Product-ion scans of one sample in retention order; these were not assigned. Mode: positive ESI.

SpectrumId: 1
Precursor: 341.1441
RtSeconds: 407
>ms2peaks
peak(119.0837, 35.88)
peak(154.9989, 19.75)
peak(155.1029, 20.16)
peak(230.1312, 20.96)
peak(231.1314, 28.62)
peak(235.1265, 24.19)
peak(255.9081, 23.39)
peak(298.8506, 23.79)
peak(319.8670, 20.56)
peak(339.1887, 100.00)
//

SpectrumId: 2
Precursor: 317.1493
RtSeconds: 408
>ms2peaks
peak(128.0694, 13.93)
peak(172.1217, 19.64)
peak(201.1234, 16.21)
peak(237.1601, 14.39)
peak(247.1706, 28.09)
peak(255.1716, 34.26)
peak(256.1884, 15.30)
peak(273.1850, 15.53)
peak(315.1052, 31.96)
peak(315.2247, 100.00)
//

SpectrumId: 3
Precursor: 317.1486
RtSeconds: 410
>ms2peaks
peak(115.0751, 15.57)
peak(137.0928, 15.27)
peak(153.0530, 15.27)
peak(163.1419, 15.87)
peak(217.1559, 23.95)
peak(246.2358, 18.27)
peak(247.1734, 15.27)
peak(267.0337, 15.57)
peak(273.1861, 27.24)
peak(315.2257, 100.00)
//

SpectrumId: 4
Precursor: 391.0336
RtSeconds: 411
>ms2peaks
peak(137.0603, 38.63)
peak(149.0204, 70.45)
peak(207.2066, 40.15)
peak(240.1111, 45.45)
peak(271.2428, 43.18)
peak(304.8941, 41.67)
peak(329.1798, 56.07)
peak(352.9329, 38.63)
peak(353.9916, 46.22)
peak(389.2655, 100.00)
//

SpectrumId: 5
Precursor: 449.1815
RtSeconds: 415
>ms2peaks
peak(157.1194, 55.79)
peak(175.0712, 55.79)
peak(178.0960, 59.30)
peak(193.1772, 63.95)
peak(259.1302, 60.44)
peak(263.1785, 74.39)
peak(315.1272, 56.97)
peak(350.1794, 67.42)
peak(447.2494, 100.00)
peak(447.3022, 58.12)
//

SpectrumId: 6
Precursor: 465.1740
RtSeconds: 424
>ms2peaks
peak(183.0934, 7.64)
peak(258.1156, 7.36)
peak(300.2248, 7.50)
peak(315.2293, 9.17)
peak(360.1461, 8.20)
peak(369.8203, 10.00)
peak(425.3803, 8.06)
peak(430.7693, 8.61)
peak(463.2408, 100.00)
peak(463.2964, 25.42)
//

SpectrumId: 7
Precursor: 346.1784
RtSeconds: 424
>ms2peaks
peak(91.0533, 75.83)
peak(177.9817, 75.83)
peak(189.0865, 77.57)
peak(221.8697, 100.00)
peak(235.1632, 75.83)
peak(253.2129, 98.26)
peak(299.0847, 86.18)
peak(304.8972, 74.10)
peak(327.1932, 67.22)
peak(329.2047, 81.04)
//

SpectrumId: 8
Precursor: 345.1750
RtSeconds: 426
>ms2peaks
peak(125.1343, 33.74)
peak(278.1667, 28.22)
peak(283.2565, 28.84)
peak(286.3466, 46.64)
peak(294.1637, 39.87)
peak(299.1054, 28.84)
peak(340.6752, 28.84)
peak(341.2083, 100.00)
peak(342.2271, 58.90)
peak(343.2196, 96.91)
//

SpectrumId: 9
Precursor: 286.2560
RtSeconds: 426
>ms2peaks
peak(175.9885, 73.34)
peak(185.0885, 73.34)
peak(193.1245, 100.00)
peak(207.1004, 71.70)
peak(217.1061, 85.01)
peak(230.2008, 78.35)
peak(239.2052, 73.34)
peak(268.2954, 85.01)
peak(284.2953, 95.04)
peak(284.3333, 78.35)
//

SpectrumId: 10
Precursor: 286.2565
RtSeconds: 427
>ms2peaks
peak(129.0758, 68.36)
peak(139.0170, 63.33)
peak(182.1175, 58.25)
peak(187.0564, 49.38)
peak(215.1434, 45.59)
peak(222.9976, 65.84)
peak(253.1434, 55.74)
peak(267.2321, 51.90)
peak(268.2993, 63.33)
peak(284.3269, 100.00)
//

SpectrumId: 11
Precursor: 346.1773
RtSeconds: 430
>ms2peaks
peak(178.9442, 80.76)
peak(179.1758, 80.76)
peak(185.1401, 100.00)
peak(219.1369, 86.52)
peak(240.2251, 78.86)
peak(275.1585, 73.10)
peak(276.1331, 88.48)
peak(305.2451, 100.00)
peak(327.1999, 86.52)
peak(344.2288, 76.90)
//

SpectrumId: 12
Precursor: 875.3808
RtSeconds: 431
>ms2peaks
peak(299.1203, 11.16)
peak(331.0525, 6.90)
peak(389.1810, 8.63)
peak(433.2688, 11.69)
peak(447.0980, 7.84)
peak(447.2451, 10.10)
peak(449.2630, 100.00)
peak(450.2678, 33.06)
peak(451.2700, 18.86)
peak(486.9109, 7.31)
//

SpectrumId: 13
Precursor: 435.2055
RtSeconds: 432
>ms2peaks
peak(164.9718, 36.66)
peak(175.0948, 41.66)
peak(195.1762, 34.15)
peak(253.1180, 34.99)
peak(345.1559, 39.16)
peak(355.7343, 40.83)
peak(369.2355, 45.00)
peak(395.0634, 41.66)
peak(397.1821, 43.33)
peak(433.2664, 100.00)
//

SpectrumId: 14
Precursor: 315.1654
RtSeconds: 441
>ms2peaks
peak(105.0699, 65.23)
peak(151.1098, 56.51)
peak(157.0995, 57.96)
peak(197.0768, 68.13)
peak(257.1515, 65.23)
peak(268.1211, 60.89)
peak(268.2580, 59.45)
peak(281.2286, 56.51)
peak(282.9865, 72.47)
peak(313.2113, 100.00)
//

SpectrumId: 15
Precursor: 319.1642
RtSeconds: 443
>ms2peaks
peak(189.1278, 35.92)
peak(203.1445, 57.12)
peak(204.1675, 30.73)
peak(219.1749, 25.10)
peak(257.1936, 72.25)
peak(275.1998, 100.00)
peak(303.2337, 25.10)
peak(312.2551, 30.29)
peak(317.1545, 25.10)
peak(317.2066, 92.62)
//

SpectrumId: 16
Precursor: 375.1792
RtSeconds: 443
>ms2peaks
peak(202.8873, 100.00)
peak(243.0615, 74.57)
peak(301.1327, 61.03)
peak(309.0217, 62.74)
peak(313.1805, 67.82)
peak(336.9764, 77.99)
peak(371.3416, 62.74)
peak(372.8154, 66.11)
peak(373.1113, 62.74)
peak(373.1689, 67.82)
//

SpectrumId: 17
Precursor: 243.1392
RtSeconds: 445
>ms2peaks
peak(171.0907, 31.18)
peak(186.1130, 81.00)
peak(187.1185, 42.10)
peak(200.1291, 44.95)
peak(201.1353, 47.38)
peak(202.1461, 24.69)
peak(213.1388, 67.23)
peak(214.1465, 31.59)
peak(228.1593, 100.00)
peak(230.9444, 24.30)
//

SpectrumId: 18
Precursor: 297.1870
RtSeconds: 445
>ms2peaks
peak(95.0832, 8.91)
peak(97.0659, 6.95)
peak(109.1014, 9.03)
peak(127.0695, 9.27)
peak(158.9670, 6.95)
peak(215.1806, 9.63)
peak(223.2062, 14.39)
peak(233.1925, 8.78)
peak(251.1991, 100.00)
peak(252.2022, 8.17)
//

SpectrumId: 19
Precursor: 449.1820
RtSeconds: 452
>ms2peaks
peak(197.0564, 35.57)
peak(297.1450, 54.66)
peak(348.1732, 44.55)
peak(349.1725, 34.45)
peak(392.2266, 31.45)
peak(416.2331, 50.18)
peak(417.2405, 38.20)
peak(431.2551, 100.00)
peak(433.2726, 54.66)
peak(447.2535, 67.38)
//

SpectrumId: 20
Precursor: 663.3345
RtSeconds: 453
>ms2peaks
peak(238.1111, 8.31)
peak(275.8884, 8.14)
peak(337.1443, 8.64)
peak(343.2212, 100.00)
peak(343.2868, 8.31)
peak(344.2255, 37.62)
peak(349.9524, 7.46)
peak(360.2144, 7.46)
peak(375.2434, 10.85)
peak(383.2178, 7.29)
//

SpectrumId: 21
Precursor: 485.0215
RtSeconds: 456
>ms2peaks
peak(117.0665, 61.28)
peak(149.0984, 80.04)
peak(201.1675, 71.26)
peak(225.0584, 65.02)
peak(253.1496, 68.79)
peak(268.9947, 71.26)
peak(280.1448, 73.80)
peak(390.2412, 68.79)
peak(422.7335, 60.01)
peak(482.2806, 100.00)
//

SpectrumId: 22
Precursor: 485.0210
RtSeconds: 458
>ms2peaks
peak(124.0328, 46.30)
peak(175.1527, 44.46)
peak(226.9471, 55.54)
peak(311.1974, 45.39)
peak(323.2068, 48.15)
peak(471.3232, 48.15)
peak(477.2425, 45.39)
peak(482.2747, 47.24)
peak(482.4314, 45.39)
peak(483.2823, 100.00)
//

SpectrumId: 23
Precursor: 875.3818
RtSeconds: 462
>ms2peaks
peak(273.2211, 6.37)
peak(281.1183, 8.72)
peak(445.2405, 12.85)
peak(447.2550, 7.82)
peak(448.2600, 6.26)
peak(449.2628, 100.00)
peak(450.2736, 19.10)
peak(451.2698, 17.32)
peak(452.2780, 7.49)
peak(454.3043, 5.47)
//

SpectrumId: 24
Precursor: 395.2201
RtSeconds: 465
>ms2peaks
peak(137.0577, 77.48)
peak(161.0577, 41.61)
peak(163.0743, 47.35)
peak(163.1482, 39.24)
peak(165.0883, 66.00)
peak(177.0901, 73.18)
peak(203.1021, 52.62)
peak(229.1194, 44.01)
peak(243.1381, 63.63)
peak(393.2063, 100.00)
//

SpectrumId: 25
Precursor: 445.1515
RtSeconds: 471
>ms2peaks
peak(108.0873, 26.65)
peak(133.1035, 34.25)
peak(179.0799, 26.65)
peak(226.9551, 42.40)
peak(250.0599, 40.77)
peak(275.0727, 30.45)
peak(339.1897, 33.16)
peak(442.2852, 26.10)
peak(443.2201, 100.00)
peak(443.3092, 47.28)
//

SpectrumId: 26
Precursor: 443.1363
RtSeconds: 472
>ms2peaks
peak(244.1486, 37.48)
peak(249.0521, 87.48)
peak(257.1210, 40.95)
peak(345.1527, 51.37)
peak(347.2518, 47.21)
peak(423.2852, 53.47)
peak(424.2971, 40.95)
peak(427.2392, 56.26)
peak(441.2567, 86.77)
peak(441.2973, 100.00)
//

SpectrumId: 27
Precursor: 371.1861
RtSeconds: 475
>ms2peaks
peak(91.0552, 10.80)
peak(131.0870, 12.12)
peak(166.1033, 10.98)
peak(201.1251, 10.23)
peak(215.1754, 10.42)
peak(266.1337, 9.66)
peak(341.2227, 10.42)
peak(369.2373, 100.00)
peak(369.2950, 12.50)
peak(369.3837, 9.66)
//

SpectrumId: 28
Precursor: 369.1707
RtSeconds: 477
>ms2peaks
peak(141.0843, 48.97)
peak(231.1769, 60.22)
peak(235.9603, 51.03)
peak(254.1160, 53.06)
peak(286.9057, 63.28)
peak(287.2091, 63.28)
peak(312.1245, 59.17)
peak(317.2036, 51.03)
peak(333.2060, 51.03)
peak(367.2251, 100.00)
//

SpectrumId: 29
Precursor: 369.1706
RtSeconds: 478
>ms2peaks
peak(177.0911, 88.94)
peak(187.1490, 85.20)
peak(189.1277, 100.00)
peak(269.1581, 90.81)
peak(278.9507, 87.07)
peak(299.9700, 92.60)
peak(309.2140, 94.47)
peak(310.2149, 96.34)
peak(366.2136, 83.33)
peak(367.2266, 83.33)
//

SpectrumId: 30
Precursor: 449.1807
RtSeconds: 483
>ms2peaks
peak(120.9829, 67.54)
peak(177.1285, 72.73)
peak(197.0939, 58.45)
peak(201.1144, 87.00)
peak(212.0758, 61.04)
peak(226.9506, 58.45)
peak(281.1566, 59.73)
peak(345.1641, 57.14)
peak(431.2662, 71.41)
peak(447.2618, 100.00)
//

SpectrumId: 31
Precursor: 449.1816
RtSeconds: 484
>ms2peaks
peak(137.0580, 45.77)
peak(149.0305, 63.57)
peak(163.1496, 48.61)
peak(229.0553, 49.54)
peak(273.2146, 44.84)
peak(322.1705, 42.98)
peak(364.9429, 47.68)
peak(428.2254, 64.50)
peak(429.2513, 64.50)
peak(447.2435, 100.00)
//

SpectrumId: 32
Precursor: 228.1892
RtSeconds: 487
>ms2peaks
peak(91.0514, 27.37)
peak(125.0587, 24.75)
peak(140.9946, 23.69)
peak(143.9951, 28.42)
peak(144.9703, 28.42)
peak(145.9256, 100.00)
peak(158.9626, 36.33)
peak(163.9398, 41.04)
peak(186.9566, 58.96)
peak(193.0997, 24.21)
//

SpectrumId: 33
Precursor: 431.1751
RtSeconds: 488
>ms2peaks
peak(133.0873, 20.65)
peak(165.0877, 51.09)
peak(172.0903, 21.01)
peak(177.1095, 20.29)
peak(226.9492, 100.00)
peak(243.0797, 20.29)
peak(327.0923, 19.21)
peak(411.1612, 21.73)
peak(429.2456, 28.27)
peak(429.3188, 21.01)
//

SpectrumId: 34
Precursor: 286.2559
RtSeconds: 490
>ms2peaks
peak(173.1359, 56.86)
peak(196.0832, 48.63)
peak(204.0704, 55.97)
peak(211.1198, 48.63)
peak(224.1069, 55.04)
peak(225.1268, 50.44)
peak(248.2441, 60.53)
peak(261.1387, 55.97)
peak(284.2357, 72.46)
peak(284.2919, 100.00)
//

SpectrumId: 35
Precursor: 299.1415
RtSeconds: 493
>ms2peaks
peak(213.1893, 71.24)
peak(222.1217, 84.97)
peak(225.9158, 82.24)
peak(229.1031, 69.88)
peak(233.9077, 67.14)
peak(235.2057, 71.24)
peak(246.9449, 68.51)
peak(250.9383, 80.81)
peak(281.2462, 100.00)
peak(287.0844, 86.34)
//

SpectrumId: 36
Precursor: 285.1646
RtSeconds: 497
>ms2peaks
peak(174.1352, 37.99)
peak(185.1374, 44.97)
peak(189.1578, 39.55)
peak(195.1151, 41.08)
peak(202.1537, 41.08)
peak(202.1736, 41.88)
peak(218.9189, 36.46)
peak(243.0893, 36.46)
peak(244.2355, 36.46)
peak(283.2421, 100.00)
//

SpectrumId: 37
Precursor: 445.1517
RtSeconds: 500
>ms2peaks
peak(145.0136, 68.61)
peak(158.9630, 74.39)
peak(352.9741, 69.73)
peak(387.2562, 67.44)
peak(404.1645, 66.28)
peak(427.2224, 100.00)
peak(428.2242, 96.50)
peak(443.1880, 91.84)
peak(443.2551, 73.23)
peak(443.2979, 81.39)
//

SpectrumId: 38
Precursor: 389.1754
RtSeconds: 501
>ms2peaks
peak(109.0995, 19.24)
peak(135.1135, 24.85)
peak(191.1788, 52.29)
peak(199.0765, 100.00)
peak(200.0748, 44.68)
peak(211.1066, 23.05)
peak(237.1184, 17.24)
peak(307.1695, 56.30)
peak(371.2291, 14.83)
peak(387.2517, 25.85)
//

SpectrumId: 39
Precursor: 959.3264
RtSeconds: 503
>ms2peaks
peak(429.2365, 7.86)
peak(430.2370, 3.02)
peak(551.3019, 2.71)
peak(553.2525, 100.00)
peak(553.4524, 2.55)
peak(554.2566, 42.46)
peak(555.2516, 12.02)
peak(557.2951, 2.45)
peak(597.2805, 2.39)
peak(662.3243, 2.34)
//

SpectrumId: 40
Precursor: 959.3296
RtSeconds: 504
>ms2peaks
peak(429.2424, 8.38)
peak(430.2445, 2.46)
peak(553.2525, 100.00)
peak(554.2564, 34.55)
peak(555.2549, 14.98)
//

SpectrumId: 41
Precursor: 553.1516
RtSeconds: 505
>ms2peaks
peak(156.0781, 51.24)
peak(321.0562, 36.37)
peak(342.2188, 37.18)
peak(347.1541, 42.16)
peak(353.1599, 35.53)
peak(355.2495, 39.67)
peak(452.2570, 38.02)
peak(484.1035, 35.53)
peak(550.6317, 36.37)
peak(551.3465, 100.00)
//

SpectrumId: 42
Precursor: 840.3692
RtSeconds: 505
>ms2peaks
peak(158.9637, 6.60)
peak(226.9490, 6.98)
peak(429.2370, 100.00)
peak(430.2402, 93.55)
peak(431.2422, 23.85)
peak(432.2481, 6.68)
peak(433.2681, 24.23)
peak(434.2773, 4.65)
peak(553.2584, 4.58)
peak(837.4709, 9.00)
//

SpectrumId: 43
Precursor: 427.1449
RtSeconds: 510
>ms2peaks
peak(137.0573, 32.55)
peak(151.1073, 31.50)
peak(161.1299, 33.57)
peak(189.0903, 27.40)
peak(226.9491, 32.88)
peak(257.1563, 35.26)
peak(311.2982, 27.40)
peak(409.2725, 100.00)
peak(410.2731, 30.83)
peak(425.2777, 30.14)
//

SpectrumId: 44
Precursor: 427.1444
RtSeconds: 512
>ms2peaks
peak(121.0967, 40.34)
peak(135.0067, 32.99)
peak(137.1281, 32.46)
peak(199.1467, 42.42)
peak(226.9503, 100.00)
peak(255.1319, 38.75)
peak(288.9237, 32.46)
peak(407.2549, 35.61)
peak(409.2769, 32.99)
peak(425.2589, 42.42)
//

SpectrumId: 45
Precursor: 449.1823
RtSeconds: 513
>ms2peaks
peak(149.0965, 11.26)
peak(281.1139, 87.72)
peak(282.1176, 15.19)
peak(294.1510, 18.60)
peak(295.1591, 23.89)
peak(363.1907, 38.07)
peak(431.2535, 100.00)
peak(432.2581, 46.77)
peak(433.2637, 17.91)
peak(447.2502, 40.63)
//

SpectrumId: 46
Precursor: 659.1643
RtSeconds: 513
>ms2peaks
peak(158.9633, 75.00)
peak(165.0540, 94.99)
peak(189.1282, 86.67)
peak(204.0911, 89.99)
peak(226.9526, 93.30)
peak(348.2505, 81.66)
peak(454.2376, 88.29)
peak(498.9278, 84.98)
peak(657.3621, 86.67)
peak(657.4480, 100.00)
//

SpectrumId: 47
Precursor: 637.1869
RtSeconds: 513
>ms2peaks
peak(147.1149, 17.91)
peak(337.0216, 91.92)
peak(362.9335, 16.84)
peak(393.0840, 40.09)
peak(430.9318, 26.73)
peak(469.1186, 20.32)
peak(525.1823, 73.77)
peak(526.1818, 30.20)
peak(527.1658, 18.97)
peak(581.2415, 100.00)
//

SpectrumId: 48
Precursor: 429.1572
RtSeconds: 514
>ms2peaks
peak(141.1345, 21.37)
peak(165.0961, 26.62)
peak(202.0977, 20.17)
peak(226.9521, 47.19)
peak(237.0933, 23.80)
peak(259.2397, 36.71)
peak(328.0803, 23.38)
peak(376.1777, 20.17)
peak(391.2628, 39.51)
peak(427.2239, 100.00)
//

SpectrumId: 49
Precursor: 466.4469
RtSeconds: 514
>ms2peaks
peak(178.0991, 51.77)
peak(255.0980, 44.69)
peak(283.1745, 55.28)
peak(330.9048, 100.00)
peak(389.2643, 47.06)
peak(404.6654, 49.40)
peak(463.3754, 47.06)
peak(464.2796, 65.90)
peak(464.3275, 45.89)
peak(464.7942, 45.89)
//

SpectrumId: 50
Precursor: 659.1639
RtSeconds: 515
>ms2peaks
peak(145.0975, 49.53)
peak(177.1177, 52.31)
peak(226.9591, 55.05)
peak(246.2330, 48.63)
peak(308.1620, 53.21)
peak(393.9020, 55.96)
peak(505.2537, 57.80)
peak(638.3069, 92.64)
peak(657.3699, 100.00)
peak(657.5019, 48.63)
//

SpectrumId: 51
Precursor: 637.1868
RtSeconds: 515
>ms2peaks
peak(189.1607, 39.19)
peak(243.1020, 30.66)
peak(260.9946, 32.16)
peak(337.0230, 95.51)
peak(338.0311, 32.66)
peak(393.0857, 100.00)
peak(394.0885, 30.66)
peak(525.1815, 49.76)
peak(581.2344, 94.01)
peak(582.2401, 67.37)
//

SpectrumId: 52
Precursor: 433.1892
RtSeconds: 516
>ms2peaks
peak(62.9220, 4.68)
peak(165.0868, 5.70)
peak(219.9062, 5.28)
peak(226.9508, 11.15)
peak(293.1920, 4.68)
peak(399.7202, 4.93)
peak(430.2413, 5.36)
peak(430.3773, 6.13)
peak(431.1826, 8.09)
peak(431.2545, 100.00)
//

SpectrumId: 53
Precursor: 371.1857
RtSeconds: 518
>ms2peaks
peak(133.0855, 21.81)
peak(201.1673, 22.22)
peak(207.0516, 20.99)
peak(219.1719, 24.27)
peak(259.2099, 22.64)
peak(267.0984, 21.40)
peak(329.2352, 21.40)
peak(338.2114, 22.22)
peak(369.2215, 52.25)
peak(369.2742, 100.00)
//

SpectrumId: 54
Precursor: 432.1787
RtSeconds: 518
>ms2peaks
peak(133.0597, 32.11)
peak(165.0873, 31.36)
peak(189.0864, 36.58)
peak(227.9570, 37.32)
peak(280.1412, 32.11)
peak(281.1140, 74.64)
peak(351.2121, 31.36)
peak(374.1913, 31.36)
peak(429.2367, 100.00)
peak(429.3156, 44.79)
//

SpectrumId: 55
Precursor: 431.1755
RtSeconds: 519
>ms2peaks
peak(201.0542, 19.46)
peak(210.1003, 19.46)
peak(226.9498, 73.89)
peak(264.1665, 20.23)
peak(305.1608, 19.85)
peak(351.1900, 42.40)
peak(428.2299, 28.01)
peak(429.2390, 100.00)
peak(429.3106, 24.12)
peak(431.1808, 55.24)
//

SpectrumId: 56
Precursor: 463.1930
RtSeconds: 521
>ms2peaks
peak(121.0964, 74.13)
peak(243.1233, 77.61)
peak(339.2151, 93.11)
peak(361.2799, 75.84)
peak(376.8870, 87.92)
peak(415.3393, 100.00)
peak(433.2923, 81.02)
peak(434.8759, 70.72)
peak(460.8033, 75.84)
peak(461.2499, 70.72)
//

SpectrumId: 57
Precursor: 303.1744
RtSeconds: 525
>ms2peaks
peak(119.0854, 45.90)
peak(145.0987, 45.10)
peak(159.1142, 56.17)
peak(161.1314, 44.31)
peak(171.1132, 35.07)
peak(173.1303, 58.55)
peak(239.1769, 64.90)
peak(257.1910, 91.00)
peak(301.1239, 72.79)
peak(301.2134, 100.00)
//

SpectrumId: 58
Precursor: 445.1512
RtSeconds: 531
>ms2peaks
peak(217.1568, 13.88)
peak(247.1671, 10.89)
peak(277.0829, 100.00)
peak(278.0851, 11.71)
peak(359.1606, 88.57)
peak(360.1641, 24.13)
peak(427.2206, 62.70)
peak(428.2238, 52.88)
peak(435.2545, 9.80)
peak(443.3312, 9.44)
//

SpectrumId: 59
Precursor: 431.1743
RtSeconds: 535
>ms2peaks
peak(158.9633, 29.75)
peak(162.0489, 19.83)
peak(226.9492, 100.00)
peak(271.8096, 21.55)
peak(309.2150, 22.41)
peak(312.3017, 21.99)
peak(372.2288, 21.13)
peak(415.2005, 19.83)
peak(429.2423, 30.17)
peak(429.3224, 25.86)
//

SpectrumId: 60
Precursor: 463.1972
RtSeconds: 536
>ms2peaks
peak(143.0867, 65.82)
peak(158.0265, 79.75)
peak(270.3131, 63.26)
peak(311.1599, 62.01)
peak(311.2477, 56.94)
peak(375.3718, 67.07)
peak(419.8966, 68.32)
peak(422.1707, 56.94)
peak(461.1836, 100.00)
peak(461.3520, 79.75)
//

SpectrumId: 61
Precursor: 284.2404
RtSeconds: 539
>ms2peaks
peak(97.1050, 96.53)
peak(127.1098, 82.72)
peak(149.1301, 86.19)
peak(167.1359, 77.57)
peak(199.0285, 81.04)
peak(205.1837, 79.31)
peak(213.1837, 75.84)
peak(232.0280, 77.57)
peak(261.0845, 77.57)
peak(282.2738, 100.00)
//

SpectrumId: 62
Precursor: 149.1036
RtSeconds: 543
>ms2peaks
peak(60.9863, 9.18)
peak(105.9548, 15.97)
peak(120.0781, 25.76)
peak(122.0958, 10.38)
peak(123.9620, 23.16)
peak(133.9570, 10.58)
peak(134.0974, 26.95)
peak(134.9588, 10.38)
peak(135.1028, 100.00)
peak(136.1061, 22.56)
//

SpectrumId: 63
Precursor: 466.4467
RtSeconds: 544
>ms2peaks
peak(158.9711, 64.04)
peak(225.0422, 71.92)
peak(242.2824, 83.12)
peak(265.9615, 86.53)
peak(279.1035, 67.41)
peak(314.2129, 66.31)
peak(429.0873, 100.00)
peak(463.2831, 97.73)
peak(464.2592, 67.41)
peak(464.3019, 92.13)
//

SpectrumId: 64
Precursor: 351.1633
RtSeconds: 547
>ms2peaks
peak(113.0614, 17.40)
peak(115.0730, 20.10)
peak(143.0666, 25.25)
peak(149.0937, 12.50)
peak(151.1464, 12.75)
peak(157.1019, 12.99)
peak(165.1227, 13.23)
peak(276.2355, 13.73)
peak(304.2319, 19.62)
peak(349.1830, 100.00)
//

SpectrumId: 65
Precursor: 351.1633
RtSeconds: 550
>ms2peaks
peak(141.1252, 15.31)
peak(151.0951, 7.49)
peak(160.1316, 9.82)
peak(282.9094, 7.49)
peak(303.2217, 9.15)
peak(305.2694, 9.15)
peak(331.2226, 7.66)
peak(336.2607, 7.66)
peak(349.1831, 100.00)
peak(349.2696, 15.47)
//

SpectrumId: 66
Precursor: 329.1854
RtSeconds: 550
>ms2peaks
peak(107.0843, 54.17)
peak(145.1008, 59.38)
peak(157.0988, 56.79)
peak(167.0845, 51.58)
peak(173.1323, 60.95)
peak(187.1458, 68.75)
peak(199.1482, 60.42)
peak(265.2012, 68.27)
peak(283.2029, 86.49)
peak(327.2315, 100.00)
//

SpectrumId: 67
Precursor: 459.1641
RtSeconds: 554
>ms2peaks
peak(275.0654, 28.99)
peak(291.0953, 33.42)
peak(395.2885, 40.52)
peak(396.2900, 52.35)
peak(413.2082, 59.15)
peak(427.2243, 59.48)
peak(428.2195, 43.48)
peak(429.2384, 100.00)
peak(456.2814, 28.69)
peak(457.2809, 29.88)
//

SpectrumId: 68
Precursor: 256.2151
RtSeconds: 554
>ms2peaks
peak(112.1061, 58.68)
peak(125.0965, 50.69)
peak(141.8535, 65.36)
peak(177.0697, 49.36)
peak(183.1122, 57.36)
peak(185.1318, 46.69)
peak(231.9369, 58.68)
peak(238.2479, 100.00)
peak(239.1374, 47.99)
peak(254.1827, 62.66)
//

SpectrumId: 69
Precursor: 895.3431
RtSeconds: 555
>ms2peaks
peak(226.9487, 7.64)
peak(411.2228, 8.96)
peak(427.2254, 23.83)
peak(428.2265, 8.35)
peak(429.2381, 41.94)
peak(455.2704, 13.44)
peak(456.2732, 8.35)
peak(459.2485, 100.00)
peak(460.2514, 18.53)
peak(461.2526, 8.35)
//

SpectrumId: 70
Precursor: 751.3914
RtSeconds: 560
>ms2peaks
peak(159.0380, 32.29)
peak(226.9481, 34.40)
peak(313.2680, 49.22)
peak(384.2268, 31.23)
peak(495.2944, 77.79)
peak(497.3021, 100.00)
peak(498.3016, 45.50)
peak(709.3845, 48.70)
peak(712.3784, 52.92)
peak(749.5257, 38.09)
//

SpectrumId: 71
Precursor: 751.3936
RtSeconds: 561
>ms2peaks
peak(300.1595, 31.18)
peak(311.2598, 26.61)
peak(313.2719, 29.35)
peak(437.2610, 24.77)
peak(495.2916, 93.56)
peak(496.2938, 54.12)
peak(497.3076, 100.00)
peak(498.2967, 31.64)
peak(709.3772, 39.91)
peak(712.3936, 30.74)
//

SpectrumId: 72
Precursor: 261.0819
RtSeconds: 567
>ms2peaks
peak(102.8989, 42.70)
peak(130.9978, 51.68)
peak(199.1270, 39.34)
peak(239.9571, 43.82)
peak(245.2287, 64.04)
peak(259.0735, 100.00)
peak(259.0985, 41.58)
peak(259.1209, 69.68)
peak(259.1769, 50.56)
peak(259.2791, 48.32)
//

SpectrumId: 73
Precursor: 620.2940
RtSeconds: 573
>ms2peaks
peak(223.1288, 59.10)
peak(226.9546, 100.00)
peak(261.2265, 52.29)
peak(301.1779, 50.00)
peak(351.8912, 56.84)
peak(469.3651, 52.29)
peak(588.0701, 50.00)
peak(617.9282, 92.06)
peak(618.4327, 89.81)
peak(618.6311, 51.16)
//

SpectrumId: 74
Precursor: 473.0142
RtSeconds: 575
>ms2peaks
peak(74.0905, 13.50)
peak(116.0554, 10.49)
peak(172.1164, 22.58)
peak(187.0593, 12.30)
peak(270.9827, 10.68)
peak(470.2982, 12.91)
peak(471.1032, 100.00)
peak(471.1769, 16.74)
peak(471.3194, 11.29)
peak(471.3712, 10.29)
//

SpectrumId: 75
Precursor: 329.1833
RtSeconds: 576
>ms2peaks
peak(117.0687, 59.13)
peak(129.9929, 56.98)
peak(135.1174, 62.38)
peak(147.1137, 74.18)
peak(159.1134, 100.00)
peak(161.0949, 54.84)
peak(286.3165, 59.13)
peak(293.2193, 56.98)
peak(310.9062, 69.89)
peak(327.2247, 59.13)
//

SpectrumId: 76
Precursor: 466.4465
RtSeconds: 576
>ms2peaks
peak(116.0549, 56.41)
peak(158.9615, 89.38)
peak(214.2500, 48.94)
peak(242.2800, 100.00)
peak(270.3148, 53.19)
peak(305.2310, 61.72)
peak(409.7073, 53.19)
peak(427.2541, 54.25)
peak(463.2996, 75.53)
peak(463.7940, 62.79)
//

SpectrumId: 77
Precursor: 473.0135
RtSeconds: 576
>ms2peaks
peak(116.0505, 12.49)
peak(172.1147, 29.54)
peak(173.1161, 6.16)
peak(286.0377, 6.88)
peak(336.9298, 4.56)
peak(358.8787, 4.48)
peak(470.2824, 4.08)
peak(471.1024, 100.00)
peak(471.2864, 4.56)
peak(471.3340, 5.44)
//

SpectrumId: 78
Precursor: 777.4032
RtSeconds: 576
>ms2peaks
peak(241.2191, 18.00)
peak(243.9536, 18.00)
peak(269.1612, 20.49)
peak(311.2514, 22.66)
peak(362.9351, 18.31)
peak(495.2883, 100.00)
peak(496.2914, 22.66)
peak(523.3237, 87.89)
peak(524.3298, 24.83)
peak(773.5238, 27.94)
//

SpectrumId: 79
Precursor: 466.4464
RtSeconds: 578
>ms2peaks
peak(170.0868, 73.06)
peak(195.0988, 85.77)
peak(242.2866, 96.85)
peak(315.1984, 74.64)
peak(382.3075, 82.57)
peak(395.1592, 74.64)
peak(426.1534, 76.22)
peak(427.8309, 100.00)
peak(432.3039, 82.57)
peak(464.2953, 74.64)
//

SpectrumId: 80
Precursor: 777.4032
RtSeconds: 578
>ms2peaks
peak(149.1401, 24.18)
peak(226.9516, 32.56)
peak(237.2188, 25.11)
peak(311.2609, 25.60)
peak(339.2859, 49.78)
peak(430.9039, 24.18)
peak(495.2926, 51.64)
peak(523.3252, 89.79)
peak(524.3248, 100.00)
peak(709.4398, 24.18)
//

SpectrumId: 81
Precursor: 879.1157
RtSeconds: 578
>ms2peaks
peak(128.1396, 6.74)
peak(172.1142, 14.26)
peak(174.1145, 6.96)
peak(226.9512, 11.21)
peak(286.0374, 8.27)
peak(471.1013, 100.00)
peak(472.1136, 29.05)
peak(473.1025, 86.08)
peak(474.1009, 15.45)
peak(475.1083, 8.70)
//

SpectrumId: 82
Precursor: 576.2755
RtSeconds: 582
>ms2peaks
peak(226.9495, 61.36)
peak(233.1665, 28.41)
peak(298.0302, 28.98)
peak(439.3033, 32.39)
peak(565.8935, 100.00)
peak(573.2454, 28.41)
peak(573.4127, 34.66)
peak(573.8362, 31.82)
peak(573.9296, 58.52)
peak(574.3450, 28.98)
//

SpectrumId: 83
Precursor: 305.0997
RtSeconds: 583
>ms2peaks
peak(46.9128, 41.48)
peak(123.1143, 74.10)
peak(133.0991, 41.48)
peak(161.1507, 41.48)
peak(187.1520, 39.25)
peak(191.1446, 40.76)
peak(251.2046, 49.62)
peak(261.2178, 100.00)
peak(303.1113, 77.05)
peak(303.2754, 45.19)
//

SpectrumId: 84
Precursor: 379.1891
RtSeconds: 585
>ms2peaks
peak(101.0681, 78.43)
peak(107.9652, 88.25)
peak(185.1345, 100.00)
peak(238.1508, 100.00)
peak(239.2175, 74.52)
peak(240.0892, 86.27)
peak(266.1532, 76.50)
peak(318.1755, 88.25)
peak(337.1623, 82.35)
peak(377.2501, 82.35)
//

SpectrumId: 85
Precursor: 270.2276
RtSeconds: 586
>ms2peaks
peak(157.1046, 100.00)
peak(159.1287, 90.75)
peak(202.9441, 83.35)
peak(206.0027, 79.63)
peak(244.8705, 79.63)
peak(248.0975, 83.35)
peak(252.2642, 72.24)
peak(268.1245, 92.61)
peak(268.2621, 74.10)
peak(268.2940, 81.49)
//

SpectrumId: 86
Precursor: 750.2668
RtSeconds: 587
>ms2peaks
peak(131.0844, 10.61)
peak(456.8489, 10.82)
peak(470.2619, 9.39)
peak(550.4887, 9.19)
peak(693.3199, 10.00)
peak(694.3365, 11.22)
peak(709.3776, 100.00)
peak(710.3850, 25.71)
peak(711.3752, 41.24)
peak(712.3710, 11.83)
//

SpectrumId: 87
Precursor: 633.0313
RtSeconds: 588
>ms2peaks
peak(226.9531, 71.69)
peak(355.0665, 28.01)
peak(356.0733, 34.58)
peak(362.9269, 72.03)
peak(371.0999, 39.14)
peak(372.1036, 37.71)
peak(373.0960, 100.00)
peak(374.0984, 28.85)
peak(430.9104, 43.42)
peak(631.4771, 28.57)
//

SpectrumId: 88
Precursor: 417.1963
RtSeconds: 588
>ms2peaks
peak(149.0430, 46.40)
peak(158.9745, 50.87)
peak(197.0562, 66.02)
peak(217.1244, 57.09)
peak(279.1409, 49.08)
peak(279.1907, 41.94)
peak(279.9326, 45.51)
peak(295.1800, 43.73)
peak(397.2587, 68.73)
peak(397.7585, 100.00)
//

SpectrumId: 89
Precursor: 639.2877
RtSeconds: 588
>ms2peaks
peak(134.9999, 40.77)
peak(185.1135, 36.16)
peak(226.9483, 39.99)
peak(289.1389, 44.60)
peak(362.9206, 53.08)
peak(439.9209, 36.16)
peak(566.8795, 37.70)
peak(637.1460, 100.00)
peak(637.3182, 42.31)
peak(637.3885, 47.68)
//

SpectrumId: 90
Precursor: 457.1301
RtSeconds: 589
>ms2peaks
peak(149.0076, 40.62)
peak(188.0375, 45.30)
peak(189.0926, 53.91)
peak(201.0599, 64.86)
peak(252.0181, 63.27)
peak(267.1126, 65.60)
peak(269.1205, 43.75)
peak(319.0468, 42.19)
peak(321.1639, 55.45)
peak(455.2745, 100.00)
//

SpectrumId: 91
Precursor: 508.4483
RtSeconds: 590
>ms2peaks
peak(133.0853, 70.29)
peak(186.1842, 64.90)
peak(226.9533, 70.29)
peak(254.2885, 73.00)
peak(256.2579, 100.00)
peak(271.2845, 75.72)
peak(342.1827, 89.22)
peak(371.1637, 70.29)
peak(373.2385, 81.11)
peak(505.3413, 97.36)
//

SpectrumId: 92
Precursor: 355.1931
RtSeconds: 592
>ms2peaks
peak(160.0564, 53.68)
peak(197.1358, 46.32)
peak(211.0571, 58.95)
peak(274.1468, 76.84)
peak(289.9210, 47.37)
peak(297.0931, 48.42)
peak(312.2522, 65.26)
peak(323.0576, 55.79)
peak(332.3070, 75.79)
peak(353.1935, 100.00)
//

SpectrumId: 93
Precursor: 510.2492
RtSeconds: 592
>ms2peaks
peak(284.2939, 12.65)
peak(307.1085, 12.13)
peak(342.1874, 12.30)
peak(373.7118, 16.11)
peak(471.1088, 15.94)
peak(500.9164, 10.92)
peak(507.3278, 27.03)
peak(508.3612, 14.73)
peak(508.5429, 100.00)
peak(508.6053, 12.30)
//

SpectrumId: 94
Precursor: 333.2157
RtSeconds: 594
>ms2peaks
peak(115.0114, 51.87)
peak(131.0868, 50.93)
peak(134.1066, 59.27)
peak(149.0989, 53.70)
peak(163.1451, 100.00)
peak(175.1473, 51.87)
peak(199.1461, 86.14)
peak(201.1540, 52.76)
peak(287.2335, 68.54)
peak(331.2032, 58.33)
//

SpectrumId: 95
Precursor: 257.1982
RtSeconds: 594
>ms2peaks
peak(109.1024, 4.84)
peak(129.1236, 4.65)
peak(131.1141, 5.41)
peak(159.1440, 4.75)
peak(160.0489, 4.84)
peak(192.1805, 5.60)
peak(209.1823, 4.75)
peak(229.2147, 100.00)
peak(230.2192, 13.87)
peak(247.2234, 20.51)
//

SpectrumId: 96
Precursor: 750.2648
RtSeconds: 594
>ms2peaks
peak(231.1202, 8.54)
peak(326.9208, 10.42)
peak(357.3094, 9.23)
peak(693.3422, 10.25)
peak(709.3776, 100.00)
peak(710.3824, 62.55)
peak(711.3817, 48.02)
peak(712.3801, 39.14)
peak(712.4643, 9.40)
peak(713.3666, 10.25)
//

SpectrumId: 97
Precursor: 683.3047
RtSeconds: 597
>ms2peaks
peak(175.0816, 76.54)
peak(226.9219, 79.65)
peak(226.9492, 89.04)
peak(257.1384, 82.81)
peak(306.8495, 87.50)
peak(311.1622, 82.81)
peak(343.2325, 93.77)
peak(355.2577, 87.50)
peak(447.8847, 100.00)
peak(680.4119, 82.81)
//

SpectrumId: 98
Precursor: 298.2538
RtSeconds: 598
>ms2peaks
peak(133.0831, 100.00)
peak(157.9713, 83.34)
peak(158.9632, 85.44)
peak(177.1179, 83.34)
peak(217.8873, 79.16)
peak(251.1503, 87.53)
peak(252.1541, 81.25)
peak(257.2482, 93.73)
peak(261.2651, 85.44)
peak(279.1374, 77.07)
//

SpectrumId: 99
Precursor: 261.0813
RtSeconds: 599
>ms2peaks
peak(149.1355, 70.69)
peak(157.8290, 71.91)
peak(227.0457, 45.13)
peak(258.2765, 56.09)
peak(259.2836, 100.00)
//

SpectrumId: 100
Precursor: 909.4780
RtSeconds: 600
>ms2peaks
peak(222.1790, 36.21)
peak(226.9488, 100.00)
peak(265.9595, 40.48)
peak(362.9238, 60.74)
peak(430.9100, 67.48)
peak(651.2681, 31.90)
peak(702.8656, 55.21)
peak(770.8488, 51.53)
peak(777.5576, 52.74)
peak(906.6957, 38.05)
//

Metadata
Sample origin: Cyanobacteria
Instrument: maXis
Preparation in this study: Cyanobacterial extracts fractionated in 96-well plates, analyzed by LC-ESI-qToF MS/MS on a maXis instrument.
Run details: method: LC-ESI-qToF MS/MS, maXis
Project: Cyanobacteria
